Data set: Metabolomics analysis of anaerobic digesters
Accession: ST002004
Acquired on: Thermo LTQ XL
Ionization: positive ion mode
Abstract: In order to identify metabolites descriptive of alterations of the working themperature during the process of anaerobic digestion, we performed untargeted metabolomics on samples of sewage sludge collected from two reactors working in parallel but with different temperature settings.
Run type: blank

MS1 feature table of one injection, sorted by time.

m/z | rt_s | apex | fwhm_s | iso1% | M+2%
112.896 | 1422 | 2.8e4 | 6 | - | -
194.601 | 1422 | 5.4e3 | 60 | - | -
146.094 | 1423 | 1.6e4 | 6 | - | -
79.990 | 1423 | 8.7e3 | 8 | - | -
281.189 | 1424 | 9.6e3 | 36 | - | -
526.430 | 1424 | 7.7e3 | 8 | - | -
326.068 | 1425 | 1.1e4 | 43 | - | -
449.216 | 1425 | 8.6e3 | 28 | - | -
267.172 | 1425 | 8.2e3 | 57 | - | -
224.128 | 1425 | 8.1e3 | 9 | - | -
268.103 | 1425 | 8.1e3 | 25 | - | -
496.421 | 1425 | 7.0e3 | 8 | - | -
288.117 | 1426 | 9.9e3 | 32 | - | -
268.103 | 1427 | 1.0e4 | 20 | - | -
371.298 | 1427 | 6.1e3 | 12 | - | -
408.367 | 1428 | 5.7e3 | 5 | - | -
182.032 | 1429 | 5.7e3 | 9 | - | -
165.109 | 1430 | 1.6e5 | 12 | - | -
164.107 | 1430 | 4.6e4 | 12 | - | -
286.106 | 1430 | 9.0e3 | 20 | - | -
204.995 | 1430 | 6.0e3 | 12 | - | -
634.452 | 1430 | 5.9e3 | 10 | - | -
164.103 | 1431 | 1.8e4 | 10 | - | -
146.093 | 1431 | 1.2e4 | 8 | - | -
233.078 | 1431 | 5.0e3 | 9 | - | -
123.091 | 1432 | 2.7e5 | 15 | - | -
60.044 | 1432 | 3.7e5 | 6 | - | -
95.060 | 1432 | 8.3e3 | 26 | - | -
77.071 | 1432 | 7.3e3 | 27 | - | -
277.104 | 1432 | 5.5e3 | 6 | - | -
345.169 | 1433 | 6.8e3 | 16 | - | -
95.023 | 1433 | 5.6e3 | 15 | - | -
268.097 | 1434 | 1.5e4 | 6 | - | -
164.099 | 1434 | 1.3e4 | 16 | - | -
328.321 | 1434 | 8.1e3 | 72 | - | -
56.049 | 1434 | 7.5e3 | 49 | - | -
104.107 | 1435 | 9.4e3 | 19 | - | -
114.893 | 1436 | 1.2e4 | 7 | - | -
382.028 | 1436 | 6.6e3 | 21 | - | -
611.354 | 1436 | 6.5e3 | 27 | - | -
